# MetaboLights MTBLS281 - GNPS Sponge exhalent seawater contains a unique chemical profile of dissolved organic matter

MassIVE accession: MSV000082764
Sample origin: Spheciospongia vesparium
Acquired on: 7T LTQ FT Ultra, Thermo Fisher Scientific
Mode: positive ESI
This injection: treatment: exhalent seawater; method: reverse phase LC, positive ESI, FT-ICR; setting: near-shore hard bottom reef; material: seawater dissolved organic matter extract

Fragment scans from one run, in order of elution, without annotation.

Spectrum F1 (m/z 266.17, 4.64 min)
strong (>30%): 198.049 248.044
medium (5-30%): 152.172 163.996 165.997 180.166 181.022 204.189 206.196 208.069 220.170 221.097 222.052 230.100 233.980 238.195 249.103
weak (<5%): 118.072 134.049 150.008 158.988 161.070 168.023 175.947 178.002 179.232 184.035 192.243 193.040 194.156 216.125 224.031 224.841 231.223 235.972 257.209

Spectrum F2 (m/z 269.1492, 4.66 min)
strong (>30%): 251.077
medium (5-30%): 223.166 224.174 225.078 233.138 240.990 252.135
weak (<5%): 97.929 124.925 154.055 158.013 158.984 166.101 169.157 176.953 179.219 180.099 183.219 189.155 199.101 205.154 206.165 209.020 213.186 217.162 218.894 221.192 227.075 232.083 233.965 237.107 238.174 240.234 246.220 248.155 261.070

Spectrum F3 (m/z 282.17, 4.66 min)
strong (>30%): 222.066 264.073
medium (5-30%): 236.024 237.070 238.042 246.021 254.111 264.909
weak (<5%): 120.922 125.103 134.029 148.014 149.873 154.064 165.078 182.964 191.173 194.226 196.059 198.192 204.153 208.116 210.216 212.909 213.992 218.230 220.214 221.100 222.978 250.073 252.230 255.083 259.866 261.994 266.083 273.098

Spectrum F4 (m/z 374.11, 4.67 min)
strong (>30%): 355.177 356.076 357.151
medium (5-30%): 265.118 275.176 276.061 295.136 311.230 312.215 314.042 327.281 328.040 329.227 330.279 331.259 338.076 339.065 343.220 346.193
weak (<5%): 181.047 205.244 252.148 256.320 269.170 272.216 273.225 277.070 280.908 286.072 288.108 303.097 310.280 314.988 332.680 347.268 364.322

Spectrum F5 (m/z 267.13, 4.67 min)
strong (>30%): 249.049
medium (5-30%): 121.057 166.008 180.978 193.152 199.096 205.133 205.966 221.106 222.023 223.066 231.167 239.126 250.017
weak (<5%): 109.956 137.101 138.052 139.080 152.181 167.012 169.070 176.154 177.161 182.818 185.203 188.057 192.121 207.264 210.959 224.137 225.937 232.032 238.144 244.047 244.730 257.790

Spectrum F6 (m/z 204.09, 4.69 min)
strong (>30%): 125.924 185.976
medium (5-30%): 137.944 159.980 160.977 161.982 162.977 167.923 176.025 187.149 189.109
weak (<5%): 98.124 112.072 121.002 128.007 130.119 131.066 142.124 142.982 144.055 146.135 148.187 157.949 169.040 171.882 173.202 176.860 191.019

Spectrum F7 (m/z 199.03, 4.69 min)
strong (>30%): 82.968 157.963 180.940
medium (5-30%): 68.925 78.965 80.997 93.041 95.075 96.014 96.982 100.117 107.073 111.003 120.926 125.107 128.117 138.185 139.155 142.095 153.145 154.025 156.920 163.117 167.007 171.148 179.979 182.035
weak (<5%): 71.999 85.977 98.008 110.028 124.155 139.943 143.058 151.094 156.097

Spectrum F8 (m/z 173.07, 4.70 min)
strong (>30%): 131.933 155.037
medium (5-30%): 109.919 126.997 151.055 155.942
weak (<5%): 58.959 99.074 101.025 112.975 129.084 129.984 131.006 137.098 141.176 142.089 144.937 151.962

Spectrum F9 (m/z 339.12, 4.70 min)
strong (>30%): 321.072
medium (5-30%): 276.994 293.024 293.973 295.076 303.023 320.264 322.100 339.120
weak (<5%): 166.146 180.192 206.013 210.221 222.852 234.217 235.124 238.097 247.131 251.142 260.153 261.275 274.041 275.171 276.275 278.025 279.035 280.110 285.116 289.008 290.023 292.185 295.757 304.067 307.039 330.184 330.788

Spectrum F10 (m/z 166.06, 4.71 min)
strong (>30%): 57.904 86.068 103.058 119.991 124.047 138.092 144.013 148.036
medium (5-30%): 86.926 110.016 125.097 139.182 149.143
weak (<5%): 59.011 82.990 98.126 99.024 106.876 116.092 120.996 150.990

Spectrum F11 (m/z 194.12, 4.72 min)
strong (>30%): 149.030 176.040
medium (5-30%): 134.919 137.925 147.916 152.073 152.977 166.019 176.863
weak (<5%): 86.975 109.852 112.029 119.929 121.973 132.158 135.972 136.945 150.057 151.139 162.084 163.116 165.134 167.076 179.035

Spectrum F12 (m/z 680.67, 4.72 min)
strong (>30%): 662.050 662.674 663.325
medium (5-30%): 229.009 278.759 309.221 412.366 460.342 483.151 485.152 491.309 543.433 552.343 565.935 585.354 598.992 600.986 618.309 626.129 627.478 631.149 636.276 637.221 644.618 645.261 653.685 666.030 670.980
weak (<5%): 310.912 326.036 369.122 391.921 429.702 583.392 602.432 604.073

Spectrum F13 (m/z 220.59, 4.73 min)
strong (>30%): 202.094 203.064
medium (5-30%): 133.882 147.998 161.953 163.138 165.084 174.120 175.091 176.050 176.983 178.152 179.098 189.153 191.016 192.101 193.119 204.082 205.154
weak (<5%): 113.933 116.073 120.036 136.100 136.972 142.108 143.971 146.114 149.154 159.123 160.090 160.948 163.955 190.184 198.144 200.047 208.928

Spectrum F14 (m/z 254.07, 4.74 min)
strong (>30%): 102.021 179.942 235.128 236.092
medium (5-30%): 83.954 130.117 147.995 161.919 170.005 192.989 194.191 195.999 207.191 208.039 209.145 210.118 222.259 226.119 236.931
weak (<5%): 74.059 114.043 136.004 165.129 166.078 166.978 179.000 192.041 211.154 212.116 218.036 219.060 221.106 225.169 234.123 239.056 241.989

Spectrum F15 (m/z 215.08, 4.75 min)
strong (>30%): 167.881 196.988 200.047
medium (5-30%): 154.939 169.026 182.867 187.113 196.013 198.033
weak (<5%): 114.127 123.164 125.959 126.977 129.054 131.175 142.105 156.009 158.913 169.937 171.057 172.026 173.047 173.913 179.026 184.098 192.927 193.958 200.986 204.000 206.018

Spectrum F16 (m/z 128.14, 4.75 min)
strong (>30%): 82.976 110.952
medium (5-30%): 71.937 86.027 100.032 100.944 109.868
weak (<5%): 68.970 82.101 84.084 85.051 96.977 98.130

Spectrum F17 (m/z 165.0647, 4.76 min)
strong (>30%): 85.958 102.958 137.058 142.940 147.102
medium (5-30%): 58.955 118.927 122.946 123.999 147.991 150.021
weak (<5%): 68.947 81.957 94.970 97.030 98.869 106.915 108.030 108.946 111.115 120.098 121.120 135.840

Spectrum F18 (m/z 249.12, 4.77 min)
strong (>30%): 231.104
medium (5-30%): 188.966 202.996 205.137 206.987 219.269 232.033
weak (<5%): 108.082 131.074 136.067 137.038 141.137 160.068 161.189 161.877 164.152 165.038 168.904 175.011 176.137 177.037 178.004 186.123 186.981 193.248 204.078 206.047 216.031 217.000 218.050 219.998 221.181 222.219 229.129 230.073 232.977

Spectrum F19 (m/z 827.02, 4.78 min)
strong (>30%): 808.241 808.988
medium (5-30%): 255.314 306.245 347.246 397.157 434.240 442.275 456.804 483.198 501.364 540.985 542.085 543.200 547.359 555.286 593.158 617.525 647.650 655.203 664.392 665.165 679.285 704.227 720.170 741.221 747.471 764.141 782.020 791.167 797.089 799.461 809.569
weak (<5%): 612.956 642.107 788.306

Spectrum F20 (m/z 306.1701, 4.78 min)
strong (>30%): 274.116 288.096 288.994
medium (5-30%): 95.993 218.210 220.038 228.195 234.038 246.113 260.089 261.197 262.053 263.168 270.082 278.076 287.054
weak (<5%): 130.986 179.132 192.030 206.258 207.252 212.015 230.124 232.032 233.107 242.131 244.125 245.227 247.181 249.190 252.260 256.050 271.022 276.220 289.951 296.787

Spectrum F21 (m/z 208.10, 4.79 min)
strong (>30%): 189.982
medium (5-30%): 109.131 130.906 162.041 164.029 165.121 166.088 166.931 177.999 180.184 185.009 191.085
weak (<5%): 84.052 101.941 109.865 111.931 120.159 122.032 124.111 130.155 133.119 134.110 134.960 135.896 137.174 138.055 148.122 149.085 160.927 163.100 173.210 175.066 175.995 181.196 187.168 199.120

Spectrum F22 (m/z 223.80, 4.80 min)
strong (>30%): 149.969 205.094 206.016
medium (5-30%): 148.015 149.019 163.035 164.034 164.987 165.991 177.098 178.080 179.048 182.105 195.210 207.123
weak (<5%): 75.943 101.954 103.075 110.010 124.152 136.083 138.882 142.157 146.889 151.115 162.048 167.986 180.114 181.110 182.975 190.953 192.137 193.127 195.999 209.218 214.199

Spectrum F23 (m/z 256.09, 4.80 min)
strong (>30%): 101.995 150.015 182.028 238.043
medium (5-30%): 103.123 180.110 180.810 195.980 210.097 221.969 223.097 237.087 239.044
weak (<5%): 75.985 83.953 123.028 125.970 130.139 132.081 155.163 162.021 162.996 163.967 170.137 171.106 178.130 195.150 209.152 211.092 212.134 214.053 215.122 219.978 224.126 227.187 228.115

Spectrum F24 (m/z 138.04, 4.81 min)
strong (>30%): 95.898 96.952 109.903 119.940 121.090
medium (5-30%): 68.909 81.982 99.933 109.147 110.997 124.921 125.875
weak (<5%): 56.047 84.083 93.880 123.045

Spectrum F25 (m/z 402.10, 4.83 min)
strong (>30%): 384.075
medium (5-30%): 349.115 357.356 358.121 366.103 366.966 383.230 384.891
weak (<5%): 128.076 259.714 268.263 272.026 272.931 274.094 278.177 281.039 300.155 312.060 320.957 322.308 324.019 325.222 327.216 338.095 339.037 340.231 342.181 348.165 355.894 365.393 368.338 369.127 374.194 380.729 392.751

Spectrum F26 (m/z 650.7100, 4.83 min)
strong (>30%): 632.000 633.203
medium (5-30%): 493.327 524.934 586.080 586.971 589.199 597.492 605.879 606.448 607.326 613.971 615.087 617.137
weak (<5%): 225.094 344.367 351.087 377.299 410.249 446.295 472.000 488.071 500.326 506.412 507.343 521.261 533.308 533.993 559.422 568.099 571.179 579.116 616.033 618.025 631.348 634.363

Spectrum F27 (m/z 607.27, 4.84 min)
strong (>30%): 571.238 588.982 589.972
medium (5-30%): 177.122 322.069 349.203 441.393 448.246 453.423 477.499 482.304 491.095 505.196 507.182 515.232 516.047 516.995 530.174 543.322 550.824 552.998 554.156 555.406 562.155 563.164 571.842 581.835 585.317 588.230
weak (<5%): 217.240 388.210 429.243 502.332 503.034 534.197 546.283

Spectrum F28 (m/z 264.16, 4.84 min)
strong (>30%): 246.052
medium (5-30%): 190.004 204.098 215.051 218.103 220.104 232.082 247.148
weak (<5%): 96.045 122.038 162.090 164.030 175.973 180.006 184.134 186.079 190.997 192.091 193.947 200.142 203.072 204.953 206.107 207.964 216.076 219.129 221.219 222.012 223.060 228.260 233.052 233.909 236.028 244.234 249.068 254.842

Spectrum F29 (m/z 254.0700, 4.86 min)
strong (>30%): 101.934 179.967
medium (5-30%): 83.953 103.006 129.968 162.032 170.069 180.970 211.980 222.078 236.092 237.092
weak (<5%): 73.993 84.943 113.938 131.026 138.982 148.022 158.038 162.977 171.064 176.051 179.125 182.180 190.096 194.137 195.158 196.029 209.065 210.107 211.127 213.203 219.176 223.135 227.166 238.050

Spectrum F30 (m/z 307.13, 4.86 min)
strong (>30%): 289.037
medium (5-30%): 243.131 245.218 247.131 261.072 262.185 263.085 270.316 274.106 288.158 290.025 297.902
weak (<5%): 152.097 174.156 201.001 202.130 207.047 212.139 225.214 228.203 230.171 233.192 235.144 236.053 244.085 246.091 248.065 259.273 260.084 264.204 265.032 271.062 271.915 275.084 277.068 279.117
